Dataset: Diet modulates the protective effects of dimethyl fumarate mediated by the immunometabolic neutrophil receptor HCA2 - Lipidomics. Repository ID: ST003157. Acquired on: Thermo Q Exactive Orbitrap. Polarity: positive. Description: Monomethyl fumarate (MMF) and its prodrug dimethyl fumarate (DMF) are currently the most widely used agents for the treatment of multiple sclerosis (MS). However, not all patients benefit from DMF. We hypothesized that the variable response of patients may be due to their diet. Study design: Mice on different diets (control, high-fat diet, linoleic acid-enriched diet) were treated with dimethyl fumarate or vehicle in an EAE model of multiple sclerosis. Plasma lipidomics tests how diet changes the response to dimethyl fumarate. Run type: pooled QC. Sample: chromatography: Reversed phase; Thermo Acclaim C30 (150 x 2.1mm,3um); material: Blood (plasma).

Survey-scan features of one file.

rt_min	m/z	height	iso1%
7.51	837.4947	5.8e5	-
7.51	1482.0475	5.4e5	89
7.51	927.4947	4.4e5	-
7.51	778.0270	3.9e5	-
7.51	1460.0658	3.7e5	104
7.51	689.1482	3.4e5	110
7.51	839.5522	3.1e5	-
7.51	693.4449	2.8e5	-
7.51	834.5200	2.3e5	59
7.51	760.1995	2.2e5	-
7.51	893.0840	1.8e5	-
7.55	1474.8385	1.1e6	84
7.55	800.5773	7.9e5	41
7.55	1496.8193	5.7e5	87
7.55	1491.8655	5.3e5	99
7.55	1024.4673	4.1e5	-
7.55	703.8234	3.9e5	-
7.55	738.6447	3.8e5	-
7.55	429.3716	3.4e5	-
7.55	884.5351	3.3e5	-
7.55	820.5437	3.2e5	-
7.59	826.5338	3.7e6	-
7.59	1003.1921	7.6e5	83
7.59	894.5219	6.0e5	-
7.59	765.5270	3.9e5	-
7.63	721.5842	3.1e6	46
7.63	914.5089	1.1e6	68
7.63	1227.7507	1.1e6	76
7.63	1249.7363	9.7e5	56
7.63	743.5677	8.1e5	37
7.63	1508.0604	6.7e5	132
7.63	824.5771	6.5e5	-
7.63	1486.0798	6.1e5	84
7.63	982.4969	5.7e5	75
7.63	1024.7051	5.1e5	125
7.63	809.6820	4.9e5	-
7.63	968.1717	3.9e5	-
7.63	838.4969	3.8e5	-
7.63	779.0356	3.0e5	-
7.63	862.4933	2.5e5	-
7.63	523.4709	2.4e5	-
7.67	846.5209	7.5e6	43
7.67	803.6022	2.3e6	48
7.67	880.5822	2.2e6	64
7.67	1534.0772	2.1e6	111
7.67	794.5089	1.7e6	46
7.67	1558.0784	1.4e6	90
7.67	814.5345	1.4e6	66
7.67	825.5846	9.2e5	-
7.67	804.0419	8.1e5	-
7.67	836.4934	7.5e5	-
7.67	1467.0851	6.7e5	-
7.67	815.5982	5.4e5	-
7.67	1168.3038	4.6e5	-
7.67	835.6005	3.6e5	-
7.67	816.0422	3.1e5	-
7.67	1601.0679	2.9e5	-
7.72	1584.0943	6.4e6	102
7.72	1562.1110	5.8e6	94
7.72	1634.1100	5.8e6	116
7.72	1612.1281	5.3e6	104
7.72	806.4892	3.5e6	39
7.72	1512.0970	1.6e6	88
7.72	964.5228	1.5e6	36
7.72	913.5256	1.4e6	-
7.72	886.5068	1.3e6	58
7.72	756.6095	1.1e6	-
7.72	829.0488	9.8e5	-
7.72	1652.0803	9.7e5	83
7.72	549.4867	9.4e5	44
7.72	738.5036	9.4e5	46
7.72	980.6808	9.3e5	115
7.72	1002.6934	8.9e5	71
7.72	788.5197	8.5e5	-
7.72	1517.1030	7.9e5	-
7.72	1181.3140	7.6e5	141
7.72	910.5503	7.4e5	37
7.72	865.6184	7.3e5	-
7.72	1602.0710	5.4e5	61
7.72	597.4852	4.8e5	41
7.72	1100.4995	4.6e5	-
7.72	1050.4848	4.3e5	-
7.72	1585.6013	4.3e5	-
7.72	719.4595	3.9e5	51
7.72	1677.0801	3.9e5	-
7.72	256.2993	2.9e5	-
7.72	767.5409	2.6e5	-
7.76	844.5221	2.9e6	46
7.76	1206.3225	1.8e6	138
7.76	734.5750	1.4e6	-
7.76	692.5216	1.1e6	65
7.76	554.5124	1.0e6	-
7.76	1032.5093	9.3e5	42
7.76	1240.8176	6.2e5	-
7.76	769.4772	4.5e5	-
7.76	1193.3124	3.9e5	150
7.76	1218.3245	3.2e5	194
7.81	818.5665	4.2e6	49
7.81	1608.0931	1.3e6	99
7.81	958.6644	1.1e6	51
7.81	841.5493	4.9e5	-
7.81	1648.0695	3.4e5	-
7.86	719.5682	8.6e6	41
7.86	903.4954	5.0e6	49
7.86	764.5572	2.6e6	53
7.86	741.5513	1.8e6	47
7.86	971.4832	1.7e6	-
7.86	1661.0492	1.2e6	66
7.86	1718.0557	1.1e6	90
7.86	1639.0641	1.0e6	-
7.86	1736.0868	9.5e5	69
7.86	1615.0684	8.5e5	123
7.86	1786.0116	8.4e5	45
7.86	1684.0490	6.9e5	-
7.86	1764.0237	6.6e5	-
7.89	859.5305	6.5e6	47
7.89	1740.0371	1.5e6	101
7.89	936.6534	7.3e5	95
7.89	715.5743	6.6e5	64
7.89	775.5686	4.3e5	-
7.93	718.5367	2.9e6	47
7.93	1663.0698	2.7e6	97
7.93	1641.0875	2.4e6	100
7.93	1685.0538	2.0e6	124
7.93	1087.6841	1.5e6	55
7.93	738.5406	1.4e6	39
7.93	959.1677	9.0e5	-
7.93	1766.0452	5.8e5	-
7.93	1194.3220	5.6e5	209
7.93	792.0414	5.0e5	-
7.93	1754.0436	4.7e5	-
7.93	714.5041	4.5e5	-
7.93	1625.0704	4.0e5	-
7.93	1169.8176	2.8e5	-
7.93	1673.0577	2.8e5	164
7.98	902.5735	8.6e6	47
7.98	586.4366	4.0e6	39
7.98	820.5234	3.6e6	51
7.98	1195.3284	3.3e6	102
7.98	1560.0943	3.2e6	105
7.98	1610.1082	3.2e6	88
7.98	1538.1117	2.9e6	86
7.98	885.5465	2.6e6	76
7.98	1667.1058	2.1e6	96
7.98	1689.0863	2.0e6	103
7.98	929.5095	2.0e6	46
7.98	1711.0669	1.5e6	106
7.98	805.0520	1.5e6	39
7.98	1207.8326	1.3e6	28
7.98	1654.0966	1.1e6	152
7.98	1182.3228	1.1e6	103
7.98	841.6166	9.7e5	56
7.98	1208.3341	9.7e5	-
7.98	1229.3222	9.3e5	-
7.98	1573.0999	8.1e5	115
7.98	1699.0586	7.7e5	-
7.98	911.6157	7.7e5	-
7.98	794.0573	7.3e5	-
7.98	817.0496	7.0e5	-
7.98	1637.5904	4.6e5	-
7.98	1257.8059	4.6e5	92
7.98	1219.8290	4.3e5	-
7.98	1699.5658	3.1e5	-
8.04	878.5670	4.5e6	59
8.04	907.5292	3.6e6	50
8.04	940.5229	1.5e6	57
8.04	889.5257	1.4e6	55
8.04	664.5270	1.3e6	31
8.04	764.5222	1.2e6	60
8.04	862.5076	1.1e6	76
8.04	1617.0894	1.0e6	102
8.04	1640.0728	9.0e5	-
8.04	1008.5106	8.0e5	66
8.04	745.4777	7.4e5	40
8.04	1550.1132	5.9e5	-
8.04	914.6376	5.4e5	108
8.04	997.5003	5.1e5	-
8.04	1171.5326	4.2e5	-
8.04	1744.0487	3.2e5	-
8.09	852.5582	4.5e6	55
8.09	857.5167	3.2e6	52
8.09	790.5346	2.9e6	53
8.09	879.4956	1.8e6	53
8.09	835.5311	1.5e6	-
8.09	507.4014	1.1e6	-
8.09	718.5819	5.0e5	-
8.09	946.5553	4.8e5	70
8.09	1076.5020	3.9e5	-
8.09	1149.5526	3.5e5	-
8.09	556.5302	3.3e5	-
8.09	844.5837	2.5e5	-
8.14	779.6052	5.2e5	-
8.14	893.1297	3.9e5	81
8.14	829.6784	3.2e5	-
8.19	816.5499	2.3e6	47
8.19	1476.8562	2.0e6	83
8.19	1498.8382	1.6e6	67
8.19	882.5985	1.2e6	66
8.19	1493.8825	1.1e6	95
8.19	905.5134	1.0e6	47
